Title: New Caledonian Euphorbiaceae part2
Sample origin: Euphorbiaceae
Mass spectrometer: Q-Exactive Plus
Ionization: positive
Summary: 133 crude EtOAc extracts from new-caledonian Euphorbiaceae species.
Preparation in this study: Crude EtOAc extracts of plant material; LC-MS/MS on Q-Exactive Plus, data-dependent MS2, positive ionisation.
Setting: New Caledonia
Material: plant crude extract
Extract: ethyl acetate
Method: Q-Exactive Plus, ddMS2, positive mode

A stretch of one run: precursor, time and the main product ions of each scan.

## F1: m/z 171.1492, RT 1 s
<pre>
72.045  74.2
83.086  21.0
89.071  100.0
171.149  91.7
</pre>

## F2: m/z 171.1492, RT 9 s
<pre>
72.045  67.5
83.086  20.7
89.071  100.0
91.886  4.5
171.149  86.6
</pre>

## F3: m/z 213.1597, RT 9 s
<pre>
57.936  5.7
88.076  100.0
114.055  7.1
213.161  7.3
</pre>

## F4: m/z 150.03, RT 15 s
<pre>
65.039  17.3
67.030  4.7
93.034  4.8
121.029  100.0
121.040  14.2
122.031  13.9
150.027  74.8
</pre>

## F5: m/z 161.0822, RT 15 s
<pre>
54.034  16.5
68.050  36.2
69.045  7.0
79.030  8.8
92.050  6.5
93.045  75.3
95.061  22.6
96.045  25.4
111.055  6.0
119.061  18.7
120.056  82.0
121.064  32.0
134.071  20.8
161.082  100.0
</pre>

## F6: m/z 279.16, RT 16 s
<pre>
65.507  11.6
149.023  100.0
</pre>

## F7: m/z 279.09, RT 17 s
<pre>
63.941  46.4
63.944  12.1
149.023  100.0
219.057  6.2
279.093  22.4
</pre>

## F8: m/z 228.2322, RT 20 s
<pre>
51.942  6.3
63.091  5.0
172.787  5.9
174.001  5.6
192.964  6.3
228.232  100.0
</pre>

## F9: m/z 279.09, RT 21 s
<pre>
149.023  100.0
279.092  29.5
</pre>

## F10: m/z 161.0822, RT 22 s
<pre>
54.035  9.9
68.050  38.4
69.045  7.2
79.030  5.9
92.050  6.2
93.045  56.8
95.061  19.0
96.045  24.1
119.061  21.5
119.086  6.3
120.056  92.2
121.064  34.3
134.071  9.9
161.082  100.0
</pre>

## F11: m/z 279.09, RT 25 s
<pre>
149.023  100.0
279.093  31.8
</pre>

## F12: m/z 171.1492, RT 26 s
<pre>
72.045  72.3
83.086  24.7
89.071  100.0
171.149  85.5
</pre>

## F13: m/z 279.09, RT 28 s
<pre>
149.023  100.0
219.057  4.1
279.093  23.4
</pre>

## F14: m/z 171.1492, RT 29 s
<pre>
72.045  90.3
83.086  21.7
89.071  100.0
90.077  5.9
171.149  88.1
</pre>

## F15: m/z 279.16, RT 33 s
<pre>
57.071  10.7
149.023  100.0
219.057  11.5
</pre>

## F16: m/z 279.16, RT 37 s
<pre>
57.071  4.4
149.023  100.0
150.027  4.3
</pre>

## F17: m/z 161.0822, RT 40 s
<pre>
54.035  6.2
68.050  35.5
69.045  11.7
79.030  11.8
93.045  67.8
95.061  18.1
96.045  27.6
105.070  6.4
111.056  7.3
119.061  25.6
120.056  80.3
121.064  27.5
134.072  17.7
161.082  100.0
</pre>

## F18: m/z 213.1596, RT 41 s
<pre>
59.337  5.0
61.833  5.9
64.191  52.1
64.195  24.4
65.468  5.6
88.076  100.0
199.144  5.3
213.160  6.8
</pre>

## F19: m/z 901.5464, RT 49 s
<pre>
499.210  26.1
517.221  26.3
518.226  7.2
527.205  5.7
529.221  23.7
535.233  6.0
545.216  100.0
546.219  22.3
555.200  7.7
562.216  5.0
563.226  4.9
573.210  28.5
574.213  6.2
605.237  11.7
</pre>

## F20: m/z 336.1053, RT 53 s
<pre>
61.011  16.6
62.019  9.6
64.067  4.3
134.956  6.5
150.951  18.2
168.961  5.1
178.946  6.1
190.946  5.3
208.882  15.2
220.882  5.0
225.885  42.0
248.879  5.5
276.875  7.3
336.105  100.0
</pre>

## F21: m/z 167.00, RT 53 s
<pre>
61.011  29.1
71.930  10.9
78.014  15.4
79.022  51.5
90.948  13.6
116.909  16.3
134.920  92.2
139.000  19.1
141.016  14.1
142.967  52.1
143.967  12.9
150.951  10.4
152.930  20.9
157.011  100.0
</pre>

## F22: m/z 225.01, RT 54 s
<pre>
55.935  9.6
61.011  13.8
62.019  100.0
64.015  7.5
71.930  17.7
72.938  9.2
90.948  11.1
118.925  9.4
134.956  8.0
137.012  21.9
146.996  10.3
150.951  8.9
165.007  68.4
166.008  7.1
</pre>

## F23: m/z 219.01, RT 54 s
<pre>
61.011  29.2
134.956  56.5
150.951  43.7
152.967  20.6
157.011  55.8
158.014  14.2
159.006  100.0
159.044  7.2
174.951  8.5
178.946  13.8
192.962  61.5
196.956  8.8
200.999  8.6
219.010  9.3
</pre>

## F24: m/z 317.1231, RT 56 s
<pre>
57.034  5.4
64.915  6.6
69.034  14.1
85.029  71.3
91.055  9.4
97.029  18.2
109.029  7.7
109.065  11.7
119.049  23.9
127.039  12.1
137.060  60.0
155.070  100.0
</pre>

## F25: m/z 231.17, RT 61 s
<pre>
55.055  5.2
85.980  23.8
114.092  100.0
115.095  4.4
131.118  20.1
213.160  11.7
214.144  5.5
</pre>

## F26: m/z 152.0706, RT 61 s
<pre>
79.055  12.4
81.070  3.1
91.055  3.2
106.065  30.6
107.049  58.4
108.053  2.6
109.065  6.3
124.076  3.1
134.060  31.2
135.044  32.0
152.071  100.0
</pre>

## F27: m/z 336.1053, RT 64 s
<pre>
66.091  7.0
66.094  10.4
136.956  7.2
197.976  6.2
225.886  11.1
287.172  7.6
336.105  100.0
</pre>

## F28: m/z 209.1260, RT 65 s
<pre>
79.022  6.0
81.070  19.2
134.920  5.5
145.068  7.0
149.060  5.6
149.943  2.9
162.063  5.8
167.954  7.2
184.969  3.1
185.928  23.6
185.964  10.0
186.928  8.1
203.938  49.0
209.126  100.0
</pre>

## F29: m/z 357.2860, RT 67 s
<pre>
96.081  15.0
113.108  5.7
114.092  88.2
131.118  31.5
209.165  23.0
226.191  8.1
227.175  100.0
228.179  5.3
244.202  50.5
322.248  9.7
339.275  13.0
340.259  28.7
357.286  41.1
</pre>

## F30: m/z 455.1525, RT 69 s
<pre>
65.887  4.3
65.891  6.3
125.038  2.5
213.202  2.6
244.299  2.7
323.110  11.2
455.152  100.0
</pre>

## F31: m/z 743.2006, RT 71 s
<pre>
185.042  100.0
221.042  56.7
383.094  39.3
</pre>

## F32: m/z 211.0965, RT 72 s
<pre>
121.065  4.0
137.060  100.0
138.063  5.5
147.044  10.0
149.060  8.0
151.075  5.6
167.070  94.7
168.074  7.2
179.070  5.0
181.086  6.2
</pre>

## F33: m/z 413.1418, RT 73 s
<pre>
56.002  2.0
64.938  7.0
64.941  11.4
76.027  2.1
151.157  2.2
181.049  14.7
203.052  28.4
225.992  3.1
245.061  2.5
413.141  100.0
</pre>

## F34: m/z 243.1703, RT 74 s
<pre>
85.065  42.7
86.069  4.7
113.060  28.0
114.092  100.0
115.095  13.7
131.118  12.6
</pre>

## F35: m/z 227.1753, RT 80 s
<pre>
83.086  5.4
100.112  100.0
101.116  5.0
167.070  13.0
209.165  12.1
227.175  7.4
</pre>

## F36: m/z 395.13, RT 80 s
<pre>
65.885  4.4
65.889  6.1
185.043  6.4
232.070  100.0
233.078  30.4
395.133  26.8
</pre>

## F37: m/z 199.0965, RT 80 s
<pre>
74.097  4.1
91.055  11.5
93.070  25.7
103.054  7.1
121.065  35.4
138.068  4.2
149.060  12.7
166.062  22.9
167.070  9.1
181.086  100.0
182.089  7.0
</pre>

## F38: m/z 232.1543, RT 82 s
<pre>
55.055  5.6
96.081  4.3
101.060  4.1
114.092  100.0
115.095  4.1
132.102  18.9
214.144  25.9
</pre>

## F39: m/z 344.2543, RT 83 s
<pre>
96.081  5.6
114.092  100.0
131.118  16.8
227.175  31.1
228.159  13.2
244.202  11.3
326.244  13.5
327.226  10.5
</pre>

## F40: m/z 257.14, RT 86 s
<pre>
101.950  9.8
105.070  12.7
133.065  32.7
134.956  100.0
137.060  65.7
150.951  67.0
152.967  33.4
165.091  16.2
168.961  12.3
178.946  49.7
179.964  7.0
196.957  28.2
197.974  17.9
234.953  9.6
</pre>

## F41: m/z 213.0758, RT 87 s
<pre>
55.935  7.0
88.076  28.1
107.049  63.2
114.092  5.0
123.044  12.8
135.044  24.3
140.047  100.0
141.050  6.5
145.040  5.9
152.107  17.0
155.070  66.1
163.039  61.5
167.070  27.1
183.912  5.2
</pre>

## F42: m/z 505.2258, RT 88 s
<pre>
110.961  0.7
286.940  0.7
373.183  14.9
505.225  100.0
</pre>

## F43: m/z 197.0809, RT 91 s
<pre>
73.029  26.4
125.060  16.4
151.039  100.0
151.074  4.4
152.042  5.0
179.070  23.8
</pre>

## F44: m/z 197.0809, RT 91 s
<pre>
73.029  27.8
125.060  13.6
151.039  100.0
151.074  4.1
152.042  18.6
179.070  20.2
180.073  5.1
</pre>

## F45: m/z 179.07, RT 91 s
<pre>
61.011  20.8
72.938  5.5
79.022  16.3
90.948  7.5
119.049  7.5
134.956  100.0
150.951  71.4
151.039  92.9
152.967  28.5
157.011  19.0
160.075  15.4
168.962  13.0
174.985  23.8
179.071  13.2
</pre>

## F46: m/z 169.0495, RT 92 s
<pre>
65.039  4.1
81.034  6.0
93.034  10.6
109.029  28.1
111.044  13.5
125.060  6.1
126.031  17.8
141.055  100.0
169.049  37.0
</pre>

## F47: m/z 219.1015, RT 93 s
<pre>
131.086  27.0
141.070  16.6
157.011  12.5
157.065  18.3
159.007  23.7
159.080  28.1
169.065  13.2
174.067  44.1
175.075  13.4
186.067  13.3
189.091  100.0
192.962  12.5
201.091  39.9
219.101  40.0
</pre>

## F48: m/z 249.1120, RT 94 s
<pre>
129.070  22.5
131.086  35.2
143.085  9.9
157.065  17.1
159.080  72.4
161.096  20.9
171.080  16.7
187.075  50.0
189.091  30.1
199.075  11.0
204.078  33.5
216.078  13.5
231.101  21.6
249.112  100.0
</pre>

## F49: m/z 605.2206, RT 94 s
<pre>
65.885  3.9
65.888  3.9
185.043  4.1
411.141  10.8
427.136  28.1
442.159  17.7
443.167  79.4
444.170  7.1
605.221  100.0
</pre>

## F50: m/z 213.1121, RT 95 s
<pre>
107.049  51.5
114.092  4.3
135.080  18.1
163.075  28.7
167.070  100.0
168.074  7.3
195.102  10.3
</pre>

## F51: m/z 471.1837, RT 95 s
<pre>
95.011  5.8
112.013  5.3
113.021  12.4
185.042  18.3
201.037  9.1
203.053  7.7
219.063  5.8
234.086  98.4
235.092  13.5
259.079  22.3
277.105  14.2
440.164  6.4
441.173  18.3
471.184  100.0
</pre>

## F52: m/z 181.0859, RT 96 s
<pre>
84.960  23.8
91.055  19.8
93.070  35.2
95.050  7.2
103.055  14.2
121.065  50.6
138.067  5.9
148.052  7.6
149.060  19.3
152.951  6.6
157.011  12.5
166.062  32.5
174.985  9.5
181.086  100.0
</pre>

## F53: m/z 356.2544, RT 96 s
<pre>
85.065  10.8
96.081  6.7
113.060  7.8
114.092  100.0
131.118  10.1
190.122  4.1
208.133  17.0
227.175  12.6
244.202  4.9
</pre>

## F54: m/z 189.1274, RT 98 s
<pre>
79.022  11.7
105.070  9.0
119.086  19.2
143.085  7.0
144.947  20.8
145.101  20.5
147.080  12.8
147.117  21.0
156.093  34.5
159.117  14.5
161.096  6.3
171.117  85.2
174.103  7.4
189.127  100.0
</pre>

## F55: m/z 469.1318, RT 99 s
<pre>
114.091  4.7
175.036  5.2
229.067  5.8
317.084  100.0
337.089  5.2
469.129  52.1
</pre>

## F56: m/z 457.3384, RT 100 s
<pre>
96.081  11.8
114.091  100.0
131.118  12.2
209.165  8.5
226.191  6.0
227.175  37.5
228.159  19.3
244.201  14.7
327.227  6.1
340.259  12.3
357.286  7.8
439.328  12.0
440.314  6.8
</pre>

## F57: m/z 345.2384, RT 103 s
<pre>
64.048  4.9
96.081  6.2
114.091  100.0
132.102  16.3
137.060  5.2
227.175  8.7
228.159  61.6
245.186  14.9
327.227  23.3
</pre>

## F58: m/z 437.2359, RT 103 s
<pre>
79.022  1.4
114.092  1.2
149.024  3.9
191.059  1.1
239.032  1.1
291.365  1.2
368.201  1.1
392.758  1.1
437.236  100.0
</pre>

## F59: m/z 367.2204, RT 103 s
<pre>
63.976  3.6
63.980  10.1
162.161  0.8
236.125  0.7
252.847  0.7
349.205  1.1
367.220  100.0
</pre>

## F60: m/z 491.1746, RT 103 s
<pre>
65.890  5.0
197.078  46.2
205.047  19.4
317.084  100.0
318.086  8.5
</pre>
